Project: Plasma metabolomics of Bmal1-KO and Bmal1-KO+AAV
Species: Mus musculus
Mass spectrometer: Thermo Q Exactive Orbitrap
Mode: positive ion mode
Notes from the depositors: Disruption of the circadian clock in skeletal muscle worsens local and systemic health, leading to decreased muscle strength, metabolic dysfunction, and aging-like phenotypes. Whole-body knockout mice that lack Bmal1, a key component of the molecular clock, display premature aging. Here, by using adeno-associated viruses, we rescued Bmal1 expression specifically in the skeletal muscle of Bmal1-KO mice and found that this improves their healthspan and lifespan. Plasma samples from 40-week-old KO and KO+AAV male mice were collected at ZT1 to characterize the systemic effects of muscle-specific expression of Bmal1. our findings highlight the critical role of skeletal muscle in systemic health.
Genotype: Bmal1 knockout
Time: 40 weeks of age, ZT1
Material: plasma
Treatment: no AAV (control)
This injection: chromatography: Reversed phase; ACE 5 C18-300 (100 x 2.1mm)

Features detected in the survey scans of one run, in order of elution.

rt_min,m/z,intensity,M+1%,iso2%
11.58,143.072,1.8e5,-,-
11.58,74.024,1.4e5,-,-
11.58,227.079,1.3e5,-,-
11.58,248.554,1.1e5,-,-
11.58,631.271,8.5e5,40,6
11.58,132.081,6.4e5,-,-
11.58,350.206,5.7e5,24,-
11.58,203.081,3.5e5,-,-
11.58,509.236,9.8e4,-,-
11.58,142.065,9.5e4,-,-
11.59,164.534,2.6e5,21,-
11.59,226.560,1.5e5,-,-
11.59,185.046,2.1e5,-,-
11.59,142.538,9.8e4,-,-
11.59,279.092,8.4e5,22,-
11.59,81.521,4.0e5,-,-
11.60,163.052,2.0e5,33,-
11.60,252.158,1.1e5,-,-
11.60,345.111,9.6e4,-,-
11.60,70.013,1.1e5,-,-
11.60,173.539,1.0e5,-,-
11.60,79.018,1.6e5,-,-
11.60,151.544,1.5e5,-,-
11.60,115.112,1.5e5,-,-
11.61,244.190,1.2e5,-,-
11.63,81.521,4.6e5,-,-
11.63,227.164,3.5e5,14,-
11.63,95.044,2.1e5,-,-
11.63,343.294,1.8e5,25,-
11.63,123.040,1.3e5,-,-
11.63,172.169,1.1e5,-,-
11.63,365.277,9.8e4,27,-
11.63,245.174,4.2e5,12,-
11.65,185.153,5.5e5,12,-
11.65,167.143,3.0e5,12,-
11.65,195.138,1.7e5,13,-
11.65,251.127,1.4e5,17,-
11.65,82.538,5.6e5,-,-
11.65,207.135,2.2e5,12,-
11.67,156.042,4.7e5,6,8
11.68,151.075,4.7e5,9,-
11.68,175.111,1.1e5,-,-
11.74,239.088,1.1e5,-,-
11.76,183.138,1.9e5,15,-
11.76,143.996,1.1e5,-,-
11.76,122.547,6.8e5,-,-
11.76,81.070,3.0e5,8,-
11.76,560.334,1.0e5,30,-
11.76,114.558,1.0e5,-,-
11.77,257.174,1.2e5,15,-
11.77,157.083,1.1e5,-,-
11.78,81.521,4.4e5,-,-
11.78,145.122,3.9e5,8,-
11.78,289.236,3.3e5,17,-
11.78,295.225,2.3e5,18,-
11.78,73.065,2.1e5,-,-
11.78,213.184,1.1e5,12,-
11.78,165.091,1.0e5,-,-
11.78,100.011,9.8e4,-,-
11.79,313.236,1.6e5,21,-
11.80,331.247,5.6e5,19,3
11.80,169.122,3.7e5,12,-
11.80,255.158,3.4e5,16,-
11.80,353.229,1.7e5,20,-
11.80,272.185,1.3e5,21,-
11.80,300.198,2.2e5,21,-
11.80,213.148,1.5e5,13,-
11.81,225.148,1.7e5,15,-
11.83,540.365,7.7e5,29,6
11.85,242.174,1.0e5,18,-
11.85,582.315,1.3e5,32,-
11.85,271.665,1.2e5,35,-
11.86,81.521,4.6e5,-,-
11.86,111.519,2.7e5,-,-
11.87,584.333,4.1e5,35,8
11.91,81.521,4.1e5,-,-
11.93,237.148,2.9e5,16,-
11.94,113.060,2.5e5,6,-
11.94,309.130,1.4e5,19,-
11.95,304.174,2.7e5,14,-
11.95,331.226,2.7e5,21,-
11.97,201.184,1.1e5,16,-
11.99,199.169,8.6e5,13,-
11.99,81.521,3.6e5,-,-
11.99,221.152,2.8e5,15,-
12.02,214.089,3.1e5,13,4
12.04,131.533,9.7e4,-,-
12.04,167.106,1.4e5,14,-
12.05,121.101,1.7e5,11,-
12.06,526.292,1.1e5,30,-
12.06,459.343,1.0e5,31,-
12.07,401.340,2.1e5,31,-
12.07,419.351,9.8e4,31,-
12.08,367.331,5.7e5,24,-
12.08,389.313,1.2e5,23,-
12.08,177.127,1.2e5,12,-
12.10,211.132,1.3e5,12,-
12.10,296.255,7.0e5,19,-
12.11,229.179,2.8e5,15,-
12.11,259.190,3.9e5,-,-
12.11,241.179,1.8e5,15,-
12.12,167.012,6.3e5,-,-
12.12,81.521,4.0e5,-,-
12.12,151.035,2.7e5,-,-
12.12,199.987,1.3e5,-,-
12.12,342.263,1.2e5,-,-
12.13,169.158,7.9e5,12,-
12.14,172.169,1.6e5,12,-
12.14,401.340,2.2e5,26,-
12.14,459.344,1.2e5,36,-
12.15,419.351,9.8e4,31,-
12.16,155.143,1.3e5,13,-
12.17,253.143,2.0e5,15,-
12.18,105.070,1.1e5,-,-
12.18,425.135,8.4e5,23,9
12.18,404.206,8.3e5,24,4
12.18,81.521,3.8e5,-,-
12.18,432.237,3.7e5,28,-
12.19,526.291,1.4e5,-,-
12.23,81.521,3.6e5,-,-
12.23,229.179,1.2e5,-,-
12.23,290.268,6.0e5,18,-
12.23,209.189,1.7e5,15,-
12.24,181.085,2.6e5,11,-
12.24,277.179,2.6e5,19,-
12.24,219.137,2.3e5,16,-
12.24,179.106,1.0e5,-,-
12.24,262.143,9.5e4,-,-
12.24,81.521,3.7e5,-,-
12.25,167.143,2.5e5,11,-
12.30,311.184,6.4e5,19,-
12.30,293.208,1.5e5,21,-
12.30,281.137,1.9e5,18,-
12.30,253.215,1.2e5,17,-
12.32,227.200,1.5e5,13,-
12.33,209.153,2.5e5,14,-
12.33,135.117,2.1e5,11,-
12.35,81.521,4.3e5,-,-
12.35,102.536,3.6e5,-,-
12.35,94.546,1.8e5,-,-
12.35,135.080,1.1e5,-,-
12.39,526.292,1.5e5,29,-
12.39,73.532,1.0e5,-,-
12.46,81.521,3.8e5,-,-
12.46,272.257,3.0e5,17,-
12.47,81.521,4.0e5,-,-
12.47,181.158,1.5e5,16,-
12.49,327.007,6.8e5,11,100
12.49,129.127,3.3e5,10,-
12.49,331.001,2.2e5,11,12
12.49,250.999,1.2e5,-,-
12.49,348.989,9.4e4,-,-
12.49,350.986,9.4e4,-,-
12.50,423.198,3.4e5,22,-
12.50,387.192,1.2e5,20,-
12.51,418.242,2.7e5,22,-
12.52,357.278,1.2e5,25,-
12.52,380.255,2.7e5,21,-
12.54,177.054,9.1e5,10,-
12.54,223.096,4.4e5,14,-
12.54,149.023,4.0e5,8,-
12.54,245.078,2.3e5,14,-
12.54,231.231,1.6e5,15,-
12.55,354.284,7.5e5,20,3
12.58,195.137,1.4e5,13,-
12.58,211.205,1.0e5,15,-
12.58,191.143,9.5e4,17,-
12.59,273.205,2.0e5,18,-
12.59,227.163,1.3e5,16,-
12.61,255.195,1.0e5,-,-
12.61,288.252,2.2e5,17,-
12.61,310.234,1.5e5,17,-
12.64,526.292,1.5e5,32,-
12.64,111.541,1.0e5,-,-
12.65,407.300,2.2e5,-,-
12.65,768.536,1.7e5,50,15
12.66,228.120,1.2e5,24,-
12.66,414.214,1.4e5,28,-
12.66,243.195,2.1e5,14,-
12.67,542.322,1.0e5,33,-
12.69,81.521,3.6e5,-,-
12.69,193.122,1.5e5,11,-
12.70,468.307,2.8e5,23,-
12.70,209.153,2.5e5,13,-
12.71,111.117,3.5e5,9,-
12.72,502.292,1.4e5,-,-
12.73,257.114,1.9e5,18,-
12.75,81.521,3.4e5,-,-
12.75,256.263,2.4e5,17,-
12.80,104.107,6.7e5,6,-
12.80,542.323,5.2e5,31,-
12.81,81.521,3.3e5,-,-
12.82,195.137,1.7e5,16,-
12.82,285.093,1.1e5,23,-
12.84,512.334,1.3e5,29,-
12.84,518.323,2.3e5,29,-
12.85,219.195,1.0e5,-,-
12.86,214.252,3.2e5,14,-
12.87,415.210,3.1e5,26,-
12.87,432.237,2.4e5,25,-
12.87,453.166,1.7e5,26,9
12.87,437.192,2.3e5,28,-
12.89,213.184,4.8e5,13,-
12.90,197.153,6.3e5,13,-
12.91,337.074,9.6e4,27,-
12.94,494.323,6.0e5,28,-
12.94,193.122,9.9e4,-,-
12.95,230.247,6.8e5,16,-
12.95,183.174,4.3e5,14,-
12.97,81.521,3.4e5,-,-
12.98,227.200,3.8e5,15,-
12.98,338.289,1.9e5,22,-
12.98,321.262,1.2e5,18,-
12.99,478.292,3.3e5,27,5
12.99,244.153,1.6e5,15,-
12.99,249.109,4.7e5,14,-
13.00,83.086,1.3e5,-,-
13.00,251.163,1.3e5,18,-
13.01,81.521,3.5e5,-,-
13.01,143.106,3.4e5,8,-
13.02,277.236,2.9e5,15,-
13.02,294.263,2.3e5,16,-
13.03,548.273,1.1e5,29,-
13.05,265.179,1.2e5,16,-
13.05,287.221,1.5e5,15,-
13.06,166.098,1.5e5,-,-
13.06,299.257,1.3e5,20,-
13.08,233.210,3.6e5,15,-
13.08,255.193,1.7e5,13,-
13.08,167.143,4.3e5,11,-
13.08,149.132,1.0e5,-,-
13.09,185.153,8.9e5,11,-
13.11,233.190,9.6e4,-,-
13.11,542.320,8.5e5,30,-
13.11,279.646,1.9e5,30,-
13.11,558.294,9.9e4,28,-
13.12,566.320,6.7e5,31,-
13.12,184.073,1.3e5,-,-
13.12,828.549,1.2e5,-,-
13.13,291.646,1.5e5,34,-
13.13,590.320,3.2e5,36,-
13.13,81.521,2.9e5,-,-
13.13,170.056,1.5e5,-,-
13.14,526.292,4.0e5,27,6
13.14,502.292,7.3e5,29,-
13.14,259.190,4.4e5,14,-
13.14,478.292,4.2e5,27,4
13.17,81.521,2.9e5,-,-
13.19,482.323,3.0e5,22,-
13.19,257.210,1.3e5,-,-
13.20,179.106,2.1e5,12,-
13.21,209.153,2.6e5,17,-
13.22,606.294,1.1e5,38,16
13.23,303.646,2.7e5,34,-
13.23,582.294,1.7e5,42,18
13.23,89.507,9.9e4,-,-
13.24,299.632,1.3e5,34,-
13.24,239.127,2.5e5,15,-
13.24,283.657,1.6e5,45,-
13.24,291.646,6.5e5,31,-
13.26,272.159,1.1e5,-,-
13.27,279.646,9.2e5,29,-
13.27,255.231,1.2e5,22,-
13.27,271.657,2.3e5,-,-
13.27,81.521,2.1e5,-,-
13.27,287.632,2.1e5,29,-
13.28,249.148,1.7e5,20,-
13.28,269.258,4.9e5,18,-
13.28,558.294,2.6e5,35,-
13.32,253.179,2.3e5,18,-
13.36,81.521,2.6e5,-,-
13.37,370.294,1.1e5,19,-
13.37,258.278,2.2e5,16,-
13.38,82.538,4.3e5,-,-
13.38,193.122,1.3e5,-,-
13.39,259.190,5.4e5,13,-
13.39,129.055,4.3e5,6,-
13.39,147.065,3.8e5,7,-
13.39,281.172,1.7e5,16,-
13.39,241.179,1.0e5,15,-
13.39,81.521,2.4e5,-,-
13.39,111.044,2.1e5,-,-
13.40,98.984,9.4e4,-,-
13.40,267.171,4.9e5,14,-
13.40,211.109,1.6e5,-,-
13.41,269.258,5.3e5,18,2
13.46,378.211,1.3e5,17,-
13.46,546.353,1.1e5,29,-
13.47,570.354,2.7e5,37,9
13.47,143.143,1.1e5,-,-
13.48,227.200,3.3e5,13,-
13.48,81.521,2.7e5,-,-
13.48,156.042,2.5e5,-,-
13.49,200.200,1.5e5,15,-
13.51,149.059,2.8e5,9,-
13.51,121.028,1.1e5,-,-
13.51,178.567,1.2e5,26,-
13.52,81.521,2.6e5,-,-
13.53,518.320,7.3e5,27,-
13.55,454.292,5.3e5,25,4
13.56,378.211,1.1e5,19,-
13.57,269.209,1.4e5,13,-
13.58,247.226,1.5e5,18,-
13.58,107.070,9.8e4,-,-
13.59,315.231,1.8e5,24,-
13.61,546.354,6.2e5,31,6
13.61,211.169,2.8e5,14,-
13.61,568.336,9.8e4,33,-
13.62,352.305,1.4e5,20,-
13.63,249.183,1.0e5,-,-
13.64,124.087,6.1e5,-,-
13.64,149.023,5.3e5,9,-
13.64,279.158,3.7e5,18,-
13.64,167.033,2.9e5,10,-
13.67,337.103,2.4e5,22,-
13.67,291.252,1.3e5,-,-
13.67,315.121,1.2e5,26,-
13.67,308.279,1.2e5,22,-
13.67,149.059,3.1e5,10,-
13.67,225.148,1.2e5,-,-
13.68,197.189,2.0e5,-,-
13.68,829.553,1.0e5,47,-
13.69,586.308,1.3e5,30,-
13.69,84.064,2.6e5,-,-
13.69,163.148,1.1e5,-,-
13.70,534.294,3.6e5,28,-
13.70,89.507,1.3e5,-,-
13.70,181.158,5.5e5,13,-
13.71,276.651,1.7e5,32,-
13.71,515.311,1.7e5,52,-
13.71,421.230,1.1e5,22,-
13.71,288.159,3.9e5,32,-
13.71,267.646,3.3e5,27,-
13.71,289.176,2.3e5,50,-
13.71,570.353,2.1e5,38,-
13.71,81.521,2.0e5,-,-
13.71,297.165,1.2e5,31,-
13.72,296.145,3.1e5,30,-
13.73,84.081,1.8e5,-,-
13.74,544.336,2.0e5,23,-
13.74,480.308,1.5e5,26,-
13.75,247.226,1.5e5,17,-
13.79,240.231,1.2e5,17,-
13.82,81.521,2.2e5,-,-
13.83,81.521,2.1e5,-,-
13.84,239.163,1.7e5,14,-
13.84,540.364,1.0e5,30,-
13.86,82.538,3.0e5,-,-
13.88,279.101,5.1e5,21,-
13.88,347.124,1.2e5,20,-
13.88,251.069,1.3e5,20,-
13.89,280.654,1.8e5,30,-
13.89,288.640,1.1e5,26,-
13.91,560.310,1.6e5,32,12
13.94,84.081,2.0e5,-,-
13.95,249.086,1.9e5,17,-
13.95,327.231,1.1e5,22,-
13.96,205.097,1.9e5,13,-
13.98,572.369,1.1e5,36,-
13.99,482.359,5.9e5,27,5
13.99,371.100,1.6e5,34,21
14.00,389.110,2.7e5,31,20
14.00,411.092,1.3e5,37,20
14.00,297.081,1.2e5,22,-
14.01,252.195,1.3e5,23,-
14.01,151.075,6.1e5,10,-
14.01,284.161,1.6e5,21,-
14.01,266.210,1.5e5,16,-
14.02,259.109,1.3e5,15,-
14.02,137.059,1.2e5,-,-
14.02,303.231,4.7e5,24,-
14.02,137.096,1.0e5,-,-
14.03,209.153,2.3e5,-,-
14.03,258.242,1.2e5,17,-
14.06,600.466,1.6e5,40,-
14.06,305.267,1.0e5,-,-
14.07,237.184,1.4e5,-,-
14.12,556.440,3.9e5,30,7
14.13,89.507,2.2e5,-,-
14.16,508.375,2.6e5,28,-
14.16,225.184,9.7e4,-,-
14.16,327.077,1.6e5,21,-
14.18,548.369,3.1e5,31,7
14.19,512.414,6.5e5,31,5
14.19,81.521,1.7e5,-,-
14.21,89.507,2.7e5,-,-
14.22,249.184,2.6e5,17,-
14.23,261.242,2.1e5,18,-
14.23,283.224,9.7e4,-,-
14.25,469.392,2.2e5,-,-
14.26,468.388,8.1e5,-,-
14.27,510.354,6.7e5,29,5
14.27,532.336,1.2e5,30,-
14.27,242.283,1.3e5,-,-
14.28,419.241,1.9e5,26,-
14.29,277.179,2.1e5,20,-
14.29,221.116,5.5e5,15,-
14.30,89.507,2.8e5,-,-
14.31,195.174,1.9e5,-,-
14.32,213.184,5.3e5,13,-
